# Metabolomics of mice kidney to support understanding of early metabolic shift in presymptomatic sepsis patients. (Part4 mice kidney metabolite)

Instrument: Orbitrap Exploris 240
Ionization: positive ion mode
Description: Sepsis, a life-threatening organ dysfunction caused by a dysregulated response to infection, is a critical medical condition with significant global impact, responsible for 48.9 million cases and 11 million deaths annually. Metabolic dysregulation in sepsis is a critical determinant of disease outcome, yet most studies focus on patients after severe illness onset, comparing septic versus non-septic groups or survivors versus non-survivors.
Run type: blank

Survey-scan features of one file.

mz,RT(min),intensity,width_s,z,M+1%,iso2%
540.411,11.03,3.1e5,6,1,31,-
237.221,11.03,2.0e5,6,-,-,-
277.214,11.03,8.9e4,4,-,-,-
467.301,11.03,8.0e4,6,-,-,-
580.417,11.03,7.8e4,3,-,-,-
243.195,11.03,7.8e4,55,-,-,-
246.178,11.03,6.9e4,9,-,-,-
144.983,11.03,6.9e4,11,-,-,-
309.241,11.03,6.9e4,4,-,-,-
760.543,11.03,5.6e4,3,-,-,-
952.578,11.04,2.1e5,6,1,66,-
684.203,11.04,7.2e4,6,-,-,-
485.306,11.06,4.1e5,5,1,23,-
134.959,11.06,7.7e4,5,-,-,-
323.916,11.06,7.3e4,45,-,-,-
291.195,11.06,7.2e4,6,-,-,-
601.375,11.06,7.1e4,15,-,-,-
565.855,11.06,6.8e4,9,-,-,-
196.126,11.06,6.6e4,4,-,-,-
67.054,11.06,5.9e4,7,-,-,-
528.768,11.06,5.8e4,7,-,-,-
496.385,11.07,2.7e5,6,1,23,-
708.457,11.07,1.2e5,4,-,-,-
804.489,11.07,1.1e5,12,-,-,-
628.500,11.07,1.0e5,4,-,-,-
415.211,11.07,7.0e4,9,-,-,-
359.243,11.07,6.4e4,5,-,-,-
386.136,11.07,5.5e4,5,-,-,-
365.303,11.08,1.2e5,26,-,-,-
716.516,11.08,1.1e5,7,-,-,-
286.274,11.08,1.0e5,9,-,-,-
653.406,11.08,8.4e4,6,-,-,-
213.160,11.08,8.1e4,147,-,-,-
183.174,11.08,6.7e4,7,-,-,-
287.269,11.08,6.4e4,9,-,-,-
908.552,11.09,3.1e5,5,1,52,23
463.293,11.09,1.0e5,6,2,85,-
631.393,11.09,9.9e4,18,-,-,-
470.351,11.09,8.8e4,5,-,-,-
397.271,11.09,8.6e4,14,-,-,-
503.799,11.09,5.9e4,7,-,-,-
496.421,11.09,5.8e4,7,-,-,-
71.086,11.10,2.6e5,16,-,-,-
249.206,11.10,7.8e4,11,-,-,-
158.964,11.10,7.6e4,5,-,-,-
429.240,11.11,2.2e5,11,-,-,-
452.358,11.11,1.5e5,5,-,-,-
571.429,11.11,8.2e4,9,-,-,-
261.148,11.11,5.7e4,5,-,-,-
672.490,11.12,2.0e5,6,-,-,-
502.840,11.12,8.5e4,34,-,-,-
113.132,11.12,8.0e4,9,-,-,-
282.204,11.12,7.5e4,34,-,-,-
377.326,11.12,7.2e4,5,-,-,-
609.882,11.12,6.5e4,7,-,-,-
237.185,11.12,6.4e4,10,-,-,-
284.267,11.12,6.0e4,24,-,-,-
864.526,11.13,3.9e5,5,1,57,-
312.362,11.13,1.9e5,10,-,-,-
358.368,11.13,1.7e5,5,-,-,-
98.079,11.13,9.3e4,91,-,-,-
631.895,11.13,8.0e4,3,-,-,-
136.062,11.14,7.8e4,24,-,-,-
414.270,11.15,2.9e5,12,-,-,-
629.467,11.15,9.3e4,5,-,-,-
129.055,11.15,7.1e4,15,-,-,-
193.122,11.15,5.7e4,3,-,-,-
679.342,11.17,8.0e4,4,-,-,-
422.327,11.18,1.6e5,9,-,-,-
513.322,11.18,1.0e5,62,-,-,-
306.300,11.18,8.7e4,20,-,-,-
695.500,11.18,7.6e4,13,-,-,-
97.101,11.18,6.9e4,3,-,-,-
292.285,11.19,3.3e5,5,-,-,-
297.240,11.19,2.1e5,5,-,-,-
585.440,11.19,1.0e5,5,-,-,-
131.070,11.19,7.2e4,9,-,-,-
193.970,11.19,6.2e4,6,-,-,-
659.288,11.20,3.5e5,6,-,-,-
637.305,11.20,3.0e5,6,-,-,-
675.262,11.20,1.5e5,5,-,-,-
407.337,11.20,1.4e5,3,-,-,-
512.316,11.20,1.3e5,5,-,-,-
532.710,11.20,7.8e4,21,-,-,-
127.075,11.20,7.1e4,36,-,-,-
257.247,11.20,6.1e4,5,-,-,-
215.126,11.21,8.3e4,17,-,-,-
389.306,11.21,7.7e4,3,-,-,-
315.134,11.21,7.6e4,36,-,-,-
225.185,11.21,6.7e4,19,-,-,-
467.301,11.21,6.1e4,6,-,-,-
153.127,11.21,6.0e4,7,-,-,-
267.231,11.22,9.6e4,84,-,-,-
411.319,11.22,8.7e4,5,-,-,-
183.138,11.22,7.2e4,64,-,-,-
291.195,11.22,6.7e4,6,-,-,-
263.237,11.22,6.2e4,10,-,-,-
776.473,11.23,4.9e5,5,1,48,-
804.489,11.23,7.7e4,6,-,-,-
489.315,11.23,7.3e4,5,-,-,-
143.107,11.23,7.1e4,7,-,-,-
300.290,11.23,6.9e4,28,-,-,-
541.415,11.24,9.0e4,4,-,-,-
491.309,11.24,8.5e4,26,-,-,-
163.075,11.24,7.9e4,26,-,-,-
350.947,11.24,7.8e4,34,-,-,-
249.206,11.24,6.8e4,29,-,-,-
318.264,11.24,6.8e4,12,-,-,-
331.889,11.24,6.5e4,7,-,-,-
615.488,11.24,6.4e4,8,-,-,-
528.768,11.24,5.8e4,7,-,-,-
631.393,11.25,7.8e4,5,-,-,-
70.065,11.25,7.5e4,22,-,-,-
134.959,11.25,7.0e4,17,-,-,-
402.358,11.25,6.6e4,3,-,-,-
207.159,11.25,6.4e4,20,-,-,-
469.295,11.25,6.3e4,12,-,-,-
210.110,11.25,6.2e4,9,-,-,-
73.969,11.25,5.7e4,7,-,-,-
237.148,11.25,5.0e4,5,-,-,-
732.448,11.26,3.7e5,7,1,50,-
294.866,11.26,8.0e4,5,-,-,-
97.101,11.26,6.8e4,5,-,-,-
193.122,11.26,6.5e4,13,-,-,-
103.075,11.26,6.4e4,7,-,-,-
447.417,11.26,6.0e4,18,-,-,-
269.248,11.28,3.2e5,8,-,-,-
309.240,11.28,1.1e5,18,-,-,-
521.829,11.28,8.6e4,14,-,-,-
470.351,11.28,7.3e4,8,-,-,-
269.211,11.28,7.2e4,36,-,-,-
326.147,11.28,6.0e4,9,-,-,-
687.441,11.28,6.0e4,5,-,-,-
152.969,11.28,5.7e4,6,-,-,-
496.385,11.29,2.2e5,6,-,-,-
557.348,11.29,1.2e5,11,-,-,-
600.698,11.29,8.8e4,161,-,-,-
571.461,11.29,8.0e4,9,-,-,-
258.214,11.29,7.6e4,43,-,-,-
339.251,11.29,7.5e4,5,-,-,-
285.298,11.29,6.8e4,14,-,-,-
229.143,11.29,5.9e4,9,-,-,-
218.211,11.29,5.9e4,6,-,-,-
241.142,11.29,5.2e4,8,-,-,-
556.342,11.30,1.4e5,7,-,-,-
448.336,11.30,8.7e4,7,-,-,-
477.301,11.30,8.1e4,32,-,-,-
386.135,11.30,7.3e4,7,-,-,-
113.096,11.30,7.1e4,9,-,-,-
688.421,11.31,2.7e5,6,1,50,-
280.263,11.31,2.1e5,5,-,-,-
315.253,11.31,9.8e4,9,-,-,-
109.065,11.31,9.0e4,153,-,-,-
565.855,11.31,8.6e4,36,-,-,-
343.296,11.31,7.0e4,20,-,-,-
426.324,11.32,1.4e5,7,-,-,-
601.374,11.32,1.3e5,9,-,-,-
527.436,11.32,7.2e4,5,-,-,-
287.269,11.32,6.2e4,5,-,-,-
522.753,11.32,4.9e4,4,-,-,-
644.395,11.33,2.4e5,6,1,53,-
600.368,11.33,1.8e5,6,-,-,-
230.183,11.33,7.7e4,68,-,-,-
70.073,11.33,7.4e4,10,-,-,-
154.123,11.33,6.4e4,14,-,-,-
452.358,11.34,1.1e5,8,-,-,-
483.409,11.34,7.8e4,5,-,-,-
213.185,11.34,7.8e4,63,-,-,-
103.050,11.34,6.8e4,6,-,-,-
579.863,11.35,5.5e4,4,-,-,-
349.237,11.36,2.0e5,5,-,-,-
144.102,11.36,7.0e4,6,-,-,-
587.868,11.36,6.9e4,9,-,-,-
446.802,11.36,6.2e4,8,-,-,-
835.607,11.36,6.2e4,16,-,-,-
135.969,11.36,5.8e4,5,-,-,-
207.174,11.36,5.5e4,9,-,-,-
790.589,11.37,1.7e5,7,1,40,-
479.371,11.37,9.7e4,39,-,-,-
347.126,11.37,6.6e4,20,-,-,-
402.358,11.37,6.3e4,7,-,-,-
289.274,11.38,1.9e5,49,-,-,-
551.346,11.38,7.7e4,15,-,-,-
336.326,11.38,6.4e4,3,-,-,-
404.311,11.40,1.1e5,7,-,-,-
257.248,11.40,7.8e4,7,-,-,-
478.368,11.40,6.8e4,7,-,-,-
440.267,11.40,5.7e4,4,-,-,-
88.087,11.41,5.2e4,6,-,-,-
746.563,11.42,2.9e5,8,1,37,-
595.371,11.42,9.0e4,30,-,-,-
495.224,11.42,7.5e4,53,-,-,-
687.441,11.42,6.4e4,4,-,-,-
702.537,11.43,4.8e5,8,1,37,-
233.175,11.43,6.9e4,13,-,-,-
285.206,11.43,6.4e4,7,-,-,-
716.438,11.43,6.3e4,4,-,-,-
472.781,11.43,5.4e4,4,-,-,-
760.464,11.44,1.0e5,18,-,-,-
127.112,11.44,8.4e4,35,-,-,-
